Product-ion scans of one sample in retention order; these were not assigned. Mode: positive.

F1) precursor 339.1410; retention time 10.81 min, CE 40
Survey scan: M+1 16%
[71.8873:94], [137.0580:91], [142.2479:100]

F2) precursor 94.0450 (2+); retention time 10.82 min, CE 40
[50.5163:2], [59.5213:19], [60.0218:2], [62.0238:3], [68.5265:12],
[69.0271:2], [71.0291:100], [71.5298:12], [72.0279:8], [77.0082:2],
[77.5318:2], [80.0343:50], [80.5351:8], [81.0331:3], [82.5370:9],
[91.5425:3], [100.0243:4], [118.0347:4]

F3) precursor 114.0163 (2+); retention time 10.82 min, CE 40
[50.5161:3], [59.5214:11], [62.0240:4], [68.5264:6], [71.0291:100],
[71.5297:7], [74.0598:3], [80.0343:44], [80.5352:2], [82.5371:16],
[90.0008:2], [91.0009:4], [91.5424:4], [99.0056:2], [100.0243:2],
[118.0352:2]

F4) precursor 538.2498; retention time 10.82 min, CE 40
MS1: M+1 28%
[59.0496:11], [62.9652:7], [130.9312:7], [329.3185:9], [502.2259:55],
[520.2372:29], [538.2487:100]

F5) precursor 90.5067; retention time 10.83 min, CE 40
[56.9651:100], [67.5100:27], [73.2206:18], [76.5150:26], [78.6264:20]

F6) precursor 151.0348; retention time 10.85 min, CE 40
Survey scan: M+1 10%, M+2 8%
[56.9648:3], [78.9990:4], [87.0040:7], [88.0042:64], [92.0761:11],
[97.0094:100], [100.0244:5], [105.0032:15], [106.0146:8], [111.0202:7],
[115.9642:25], [116.9723:7], [118.0353:4], [123.0139:4], [128.0191:14],
[133.9745:15], [146.0299:5], [146.8789:3]

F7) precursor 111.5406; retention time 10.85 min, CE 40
[56.9651:17], [56.9820:8], [72.9683:9], [86.0180:9], [88.0041:56],
[89.0021:44], [97.0097:100], [98.0071:74]

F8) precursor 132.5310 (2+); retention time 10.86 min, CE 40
[69.0700:9], [76.5152:2], [86.0963:100], [87.0995:6], [88.0040:14],
[89.0020:14], [97.0095:24], [98.0072:22], [98.5080:3], [99.5120:5],
[100.5100:4], [106.0147:3], [107.0123:3], [108.5174:3], [115.9637:5],
[116.9720:3], [117.9593:4], [135.9697:3]

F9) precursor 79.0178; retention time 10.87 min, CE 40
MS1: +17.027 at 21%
[52.0187:100], [56.0635:22], [60.0446:86], [63.1806:24], [71.2563:20],
[71.3061:20]

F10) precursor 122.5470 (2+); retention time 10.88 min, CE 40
[56.9650:78], [58.5048:9], [61.0075:1], [67.5100:36], [68.0118:1],
[70.0125:8], [74.9753:1], [76.5151:37], [79.0179:80], [79.5198:3],
[85.5206:5], [88.0231:100], [88.5250:4], [90.5259:5], [97.0285:9],
[99.5310:6]

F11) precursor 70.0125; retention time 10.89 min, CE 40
[69.0449:100], [70.0290:6], [70.0398:5], [70.0483:7], [70.0653:13]

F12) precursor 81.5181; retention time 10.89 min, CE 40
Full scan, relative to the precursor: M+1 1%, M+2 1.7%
[54.0342:100], [56.9650:77]

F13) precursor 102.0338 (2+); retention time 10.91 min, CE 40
[54.8754:2], [56.9651:100], [58.5049:12], [59.0605:14], [60.0448:63],
[61.0398:10], [67.5100:42], [70.0127:3], [76.5151:52], [76.7882:2],
[79.0178:28], [84.3239:2], [85.5206:8], [88.0231:40], [99.5309:2],
[169.8984:2], [194.1195:2], [202.4755:2]

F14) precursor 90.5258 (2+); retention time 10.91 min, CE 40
[56.9651:100], [66.4337:41], [67.5099:47], [69.3615:44], [76.5151:82],
[84.1743:49], [108.9101:49], [146.1380:51], [153.2689:48], [154.3455:42]

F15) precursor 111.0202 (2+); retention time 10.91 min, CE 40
[56.9651:8], [76.5151:18], [77.9988:4], [85.5203:16], [87.0040:100],
[88.0043:50], [88.3800:4], [89.0021:6], [96.0094:37], [97.0095:69],
[98.0073:14], [106.0147:15], [113.9635:29], [115.9639:22], [116.9723:4],
[131.9741:19], [133.9743:6], [201.7416:4]

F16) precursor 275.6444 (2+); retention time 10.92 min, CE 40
[54.5229:80], [76.3974:97], [94.3647:78], [128.1308:93], [266.8411:93],
[283.3089:97], [332.0164:100]

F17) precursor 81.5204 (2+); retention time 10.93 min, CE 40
[54.0343:100], [56.9651:47], [65.4279:23], [76.5151:32], [118.4394:26]

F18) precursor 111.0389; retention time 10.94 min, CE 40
[56.9650:4], [60.0446:5], [62.9629:4], [72.9371:7], [79.0177:5],
[87.0041:100], [88.0042:35], [89.0021:16], [96.0095:20], [97.0095:64],
[98.0073:16], [106.0142:6]

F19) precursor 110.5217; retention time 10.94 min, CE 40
[54.9071:2], [56.9651:3], [72.9370:4], [84.0028:3], [87.0041:100],
[88.0039:24], [96.0092:30], [97.0095:43], [106.0146:3], [108.9589:3]

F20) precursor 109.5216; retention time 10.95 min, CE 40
[71.9402:2], [72.9370:5], [74.9977:6], [77.9987:5], [84.0029:4],
[86.0065:5], [87.0040:100], [90.9477:3], [96.0094:27]

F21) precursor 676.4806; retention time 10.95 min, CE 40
[57.0698:22], [59.0494:29], [89.0596:100], [117.9011:19]

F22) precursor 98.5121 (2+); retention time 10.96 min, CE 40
[54.1229:7], [56.0497:12], [56.9651:44], [57.0451:100], [57.0532:36],
[71.0492:14], [72.0443:50], [81.0448:10], [97.0090:8], [113.9639:9],
[116.9945:10], [117.4437:8], [128.5540:7], [160.2435:7], [166.2787:7],
[172.5354:6]

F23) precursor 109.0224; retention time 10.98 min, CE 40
[71.9405:3], [72.9372:4], [74.9978:11], [77.9989:5], [84.0027:6],
[86.0065:14], [87.0039:100], [90.9477:3], [95.0117:1], [96.0093:24],
[98.0135:4]

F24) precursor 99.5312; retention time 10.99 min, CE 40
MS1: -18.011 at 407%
[55.0544:61], [72.0443:100], [83.0126:89], [93.8649:59]

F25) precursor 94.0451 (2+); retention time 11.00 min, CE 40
[50.5161:3], [59.5213:19], [60.0218:2], [62.0240:3], [68.5265:16],
[69.0271:2], [71.0291:100], [71.5297:10], [72.0280:6], [77.0084:2],
[80.0343:52], [80.5351:8], [81.0330:4], [82.5370:10], [89.0397:2],
[91.5423:3], [100.0240:3], [118.0349:4]

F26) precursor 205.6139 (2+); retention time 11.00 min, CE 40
[53.3477:86], [53.6428:70], [83.5311:67], [90.0028:75], [107.2229:87],
[110.0497:71], [118.6651:79], [138.0672:78], [157.6984:84], [172.6945:76],
[241.1356:100]

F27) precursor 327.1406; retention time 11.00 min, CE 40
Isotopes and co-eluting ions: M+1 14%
[70.9017:61], [137.0575:100], [180.1057:58], [197.0774:81], [210.7864:62]

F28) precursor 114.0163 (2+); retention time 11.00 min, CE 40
[50.5161:2], [59.5214:11], [62.0241:4], [68.5265:7], [71.0291:100],
[71.5298:8], [74.0600:4], [80.0344:41], [80.5351:2], [82.5371:14],
[89.0396:2], [90.0008:1], [91.0007:4], [91.5424:3], [91.9995:1],
[99.0060:3], [100.0244:3], [118.0353:3]

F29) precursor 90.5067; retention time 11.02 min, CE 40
[56.2917:22], [56.9651:100], [59.5535:23], [71.3878:23], [74.1370:22],
[86.6364:25]

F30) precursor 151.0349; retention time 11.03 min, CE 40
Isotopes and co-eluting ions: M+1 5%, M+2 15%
[68.9820:3], [78.9993:3], [87.0041:6], [88.0041:73], [91.0543:5],
[92.0772:4], [96.0091:4], [97.0095:100], [100.0242:11], [105.0033:12],
[106.0151:12], [111.0202:11], [115.9639:17], [118.0347:11], [128.0192:7],
[128.8678:3], [133.9746:7], [138.9799:4]

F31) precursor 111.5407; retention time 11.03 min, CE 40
[56.9650:11], [86.0180:8], [88.0042:56], [89.0021:29], [97.0096:100],
[98.0072:48], [106.0147:11]

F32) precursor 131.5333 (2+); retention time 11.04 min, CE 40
[56.9651:4], [76.5150:8], [85.5206:9], [87.0040:19], [88.0042:50],
[89.0020:13], [97.0095:100], [97.5114:4], [98.0072:28], [99.5120:22],
[100.5100:5], [106.0146:14], [108.5174:12], [115.9638:18], [116.9718:9],
[117.9593:4], [133.9744:16], [138.9797:4]

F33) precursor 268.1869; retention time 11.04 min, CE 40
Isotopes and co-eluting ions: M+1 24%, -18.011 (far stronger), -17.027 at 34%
[60.1973:38], [82.4377:41], [92.0760:100], [142.5363:48], [148.2537:42],
[268.1863:57]

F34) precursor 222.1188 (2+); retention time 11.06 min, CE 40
[50.5814:57], [56.9652:66], [60.3427:55], [87.4794:72], [92.0754:80],
[92.4821:58], [156.6906:60], [158.9719:84], [186.8242:61], [222.1174:65],
[225.0420:100], [256.1471:59], [333.9238:69], [335.5963:71]

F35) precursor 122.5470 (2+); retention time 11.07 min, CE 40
[56.9650:76], [58.5048:9], [61.0072:1], [67.5099:36], [70.0125:6],
[74.9754:1], [76.5152:39], [79.0179:75], [79.5197:3], [85.5206:5],
[88.0231:100], [88.5249:4], [90.5259:5], [97.0285:8], [99.5310:6]

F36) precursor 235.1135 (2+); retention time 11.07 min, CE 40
[53.1248:97], [70.4938:91], [116.0200:91], [134.1606:99], [138.4260:97],
[143.5571:100], [159.1032:97], [251.2419:91], [330.2607:94]

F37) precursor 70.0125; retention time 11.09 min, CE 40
[69.0449:100], [70.0290:5], [70.0400:5], [70.0482:6], [70.0652:15]

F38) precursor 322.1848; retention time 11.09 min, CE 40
[52.5460:81], [63.5344:77], [64.9432:85], [81.4687:74], [110.3130:79],
[112.5713:78], [164.5201:86], [293.7799:100]

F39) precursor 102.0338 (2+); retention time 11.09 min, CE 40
[56.0627:2], [56.9651:100], [58.5049:5], [59.0606:16], [60.0448:87],
[61.0398:27], [67.5100:43], [68.1450:2], [70.0126:3], [74.9754:3],
[76.5153:51], [79.0179:35], [85.5203:6], [88.0231:45], [97.0286:3],
[110.9992:3], [141.1898:3], [141.8337:2]

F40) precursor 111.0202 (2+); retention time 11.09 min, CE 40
[56.9651:7], [57.2023:4], [76.5153:5], [77.9988:4], [82.8221:4],
[85.5208:5], [87.0040:100], [88.0043:51], [88.5029:6], [96.0094:28],
[97.0095:64], [98.0070:15], [106.0150:7], [113.9636:31], [115.9638:18],
[116.9719:7], [131.9740:13], [133.9743:7]

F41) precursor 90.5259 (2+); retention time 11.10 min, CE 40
[56.9651:100], [71.7722:42], [124.4403:40], [128.6313:41], [167.7614:40]

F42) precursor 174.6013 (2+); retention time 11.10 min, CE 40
[53.5197:59], [56.9651:77], [66.6561:55], [73.2704:54], [84.9597:100],
[169.9508:59]

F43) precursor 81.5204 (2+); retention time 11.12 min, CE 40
[51.3066:22], [54.0343:100], [56.9650:43], [60.3684:21], [67.3506:22],
[69.2098:24], [85.4472:22], [92.0674:21], [112.1207:20], [119.3059:27],
[126.8899:32]

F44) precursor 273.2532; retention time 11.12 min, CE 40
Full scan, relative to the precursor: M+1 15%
[127.9304:91], [138.1376:98], [144.9818:86], [150.8784:87], [229.9951:100]

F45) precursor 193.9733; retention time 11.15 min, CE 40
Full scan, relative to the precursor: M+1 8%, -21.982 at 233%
[107.1309:15], [112.8497:14], [125.9648:17], [132.0461:15], [135.0436:100]

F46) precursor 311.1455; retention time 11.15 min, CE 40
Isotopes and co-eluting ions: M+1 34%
[69.0449:100], [73.0815:83], [93.7477:82], [148.2511:91], [151.6334:80]

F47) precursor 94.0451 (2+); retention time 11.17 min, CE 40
[50.5162:2], [59.5213:16], [60.0218:2], [62.0239:3], [68.5265:14],
[69.5252:2], [71.0291:100], [71.5297:12], [72.0280:9], [80.0344:48],
[80.5351:10], [81.0333:4], [82.5372:11], [83.0375:2], [89.0396:3],
[91.5424:3], [100.0243:4], [118.0346:3]

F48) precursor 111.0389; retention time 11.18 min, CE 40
[51.9208:5], [54.0215:5], [56.9650:10], [72.9373:8], [87.0040:100],
[88.0041:74], [89.0018:5], [96.0095:19], [97.0095:75], [98.0070:7],
[106.0152:9]

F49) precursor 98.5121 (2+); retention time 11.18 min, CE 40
[56.0499:39], [56.9651:45], [57.0450:100], [57.0531:19], [71.0606:15],
[72.0443:18], [81.0448:12], [82.0285:14], [94.5510:9], [175.7969:10],
[197.4383:10]

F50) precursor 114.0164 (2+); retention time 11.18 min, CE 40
[50.5162:2], [59.5214:9], [62.0240:3], [68.5265:5], [71.0291:100],
[71.5295:8], [74.0600:4], [80.0344:39], [80.5352:2], [82.5371:15],
[90.0008:1], [91.0008:5], [91.5425:3], [91.9998:1], [99.0063:2],
[100.0059:3], [100.0243:2], [118.0353:2]

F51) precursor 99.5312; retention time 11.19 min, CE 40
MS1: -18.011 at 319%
[83.0129:100], [89.5417:86], [90.2069:93]

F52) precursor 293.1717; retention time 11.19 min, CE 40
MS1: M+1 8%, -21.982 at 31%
[97.4904:79], [97.7593:73], [102.4316:79], [132.6445:70], [144.5028:71],
[293.1743:100]

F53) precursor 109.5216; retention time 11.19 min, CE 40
[71.9405:2], [72.9370:5], [74.9976:7], [77.9986:5], [84.0029:4],
[86.0065:4], [87.0040:100], [90.9474:3], [95.0117:2], [96.0094:23],
[98.0134:2]

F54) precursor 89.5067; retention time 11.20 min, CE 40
[55.0544:34], [56.9650:90], [72.0445:33], [72.0807:100]

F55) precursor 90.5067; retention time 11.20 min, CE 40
[52.1143:48], [56.9651:100], [64.3457:47], [76.5151:51]

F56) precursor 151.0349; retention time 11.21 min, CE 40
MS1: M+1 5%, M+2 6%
[56.9651:4], [67.9349:3], [68.9823:3], [86.9926:4], [87.0040:13],
[88.0041:71], [97.0096:100], [100.0244:6], [105.0032:12], [105.0094:3],
[106.0146:10], [111.0201:5], [115.9641:25], [116.9721:5], [118.0353:6],
[128.0193:7], [133.9750:18], [146.0291:5]

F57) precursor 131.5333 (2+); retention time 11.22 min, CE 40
[76.5151:8], [85.5206:6], [87.0040:17], [88.0042:60], [89.0020:14],
[96.0094:4], [97.0095:100], [97.5113:4], [98.0071:27], [99.5120:24],
[100.5100:4], [106.0146:12], [108.5174:9], [115.9638:18], [116.9718:8],
[117.9593:4], [133.9744:16], [138.9797:4]

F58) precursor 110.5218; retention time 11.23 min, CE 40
[56.9653:3], [72.9374:5], [77.9993:3], [87.0040:100], [88.0041:28],
[90.9477:3], [96.0092:38], [97.0096:59], [106.0147:5]

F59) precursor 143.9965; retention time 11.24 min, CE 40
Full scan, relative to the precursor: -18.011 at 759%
[50.9903:1], [56.9651:2], [60.9580:6], [62.9294:63], [81.0142:5],
[84.9597:6], [90.0198:13], [97.0077:7], [102.9701:1], [103.9560:2],
[108.0697:1], [121.9660:100], [122.0190:25]

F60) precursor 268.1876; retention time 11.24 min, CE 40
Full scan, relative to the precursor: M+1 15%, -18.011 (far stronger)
[67.7090:6], [69.0704:6], [107.6669:6], [125.7194:6], [250.1777:53],
[268.1873:100]

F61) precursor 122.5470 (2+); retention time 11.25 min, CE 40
[56.9650:81], [58.5047:10], [61.0074:1], [67.5099:38], [68.0117:1],
[70.0126:8], [74.9755:1], [76.5152:39], [79.0179:79], [79.5197:4],
[85.5206:5], [88.0231:100], [88.5250:5], [90.5258:7], [97.0285:9],
[99.5309:7]

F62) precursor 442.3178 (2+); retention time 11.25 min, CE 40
[87.0758:20], [89.0596:100], [102.1788:18], [118.8260:20], [131.7886:21],
[197.4939:19], [240.6959:17], [247.2396:25], [259.2169:21], [612.9077:24]

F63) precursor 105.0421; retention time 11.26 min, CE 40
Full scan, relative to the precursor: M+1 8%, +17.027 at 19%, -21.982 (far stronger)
[58.0653:16], [60.9581:97], [64.0157:91], [87.0433:11], [90.0196:18],
[105.0449:100]

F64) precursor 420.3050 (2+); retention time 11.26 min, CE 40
[59.0494:52], [61.6282:13], [83.0530:13], [89.0597:100], [122.0844:15],
[133.0862:16], [527.9805:14], [549.1058:18], [594.5379:16], [606.1997:16]

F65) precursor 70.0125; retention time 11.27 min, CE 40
[69.0449:100], [70.0288:6], [70.0398:5], [70.0482:6], [70.0652:13]

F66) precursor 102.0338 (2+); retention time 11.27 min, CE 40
[56.9651:100], [58.5047:2], [59.0606:22], [60.0447:87], [61.0398:17],
[64.5951:2], [67.5100:35], [76.5150:49], [79.0180:14], [79.0220:2],
[85.5206:15], [88.0232:32], [97.0285:3], [99.6467:2], [108.8600:2],
[140.6632:2]

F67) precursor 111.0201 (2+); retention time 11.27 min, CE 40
[72.9370:5], [76.5150:9], [85.5203:15], [86.0180:5], [87.0040:100],
[87.5046:7], [88.0040:56], [89.0021:18], [96.0092:25], [97.0097:88],
[98.0073:16], [106.0146:9], [113.9638:34], [115.9637:27], [116.9723:15],
[123.4846:4], [131.9740:22], [133.9752:18]

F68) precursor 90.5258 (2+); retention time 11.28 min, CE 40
[54.4889:52], [56.9649:100], [65.6185:50], [76.5152:59], [82.7238:51],
[93.4244:63], [110.7803:59], [131.7851:58], [140.6275:57], [140.6379:64],
[169.1031:61]

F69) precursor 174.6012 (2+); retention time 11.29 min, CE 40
[52.8197:29], [60.2382:28], [60.2497:27], [79.4098:25], [84.9597:56],
[92.0831:30], [112.5884:28], [116.9728:31], [136.5801:52], [145.5856:100],
[146.0600:43], [151.5851:42], [151.9395:63], [189.2727:27], [245.0106:24],
[299.8943:26], [327.8492:28]

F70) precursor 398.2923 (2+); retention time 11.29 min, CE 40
[57.0700:36], [59.0494:100], [72.5468:23], [89.0596:81], [97.9117:19],
[107.1180:20], [153.8965:22], [163.5952:18], [180.9976:22], [213.8793:20],
[257.5080:22], [308.7852:22], [568.0515:21], [602.8733:20], [618.7943:21],
[695.8168:23]

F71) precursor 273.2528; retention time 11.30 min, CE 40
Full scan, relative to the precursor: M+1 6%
[54.8991:49], [95.0853:100], [193.0627:56], [228.1955:62]

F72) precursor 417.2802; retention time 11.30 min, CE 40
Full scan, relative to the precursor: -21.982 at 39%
[97.0409:10], [117.1338:11], [207.9018:12], [417.2800:100]

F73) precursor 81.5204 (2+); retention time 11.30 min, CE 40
[54.0340:100], [56.9650:73], [65.9558:42], [91.0140:44], [131.2357:47],
[161.9075:38]

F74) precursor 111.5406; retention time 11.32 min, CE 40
[56.9652:9], [88.0043:67], [89.0021:26], [95.0887:6], [97.0095:100],
[98.0073:41], [106.0151:11], [107.0124:8]

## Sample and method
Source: Canis lupus familiaris
MS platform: Thermo Q Exactive Orbitrap
Material: serum
Sample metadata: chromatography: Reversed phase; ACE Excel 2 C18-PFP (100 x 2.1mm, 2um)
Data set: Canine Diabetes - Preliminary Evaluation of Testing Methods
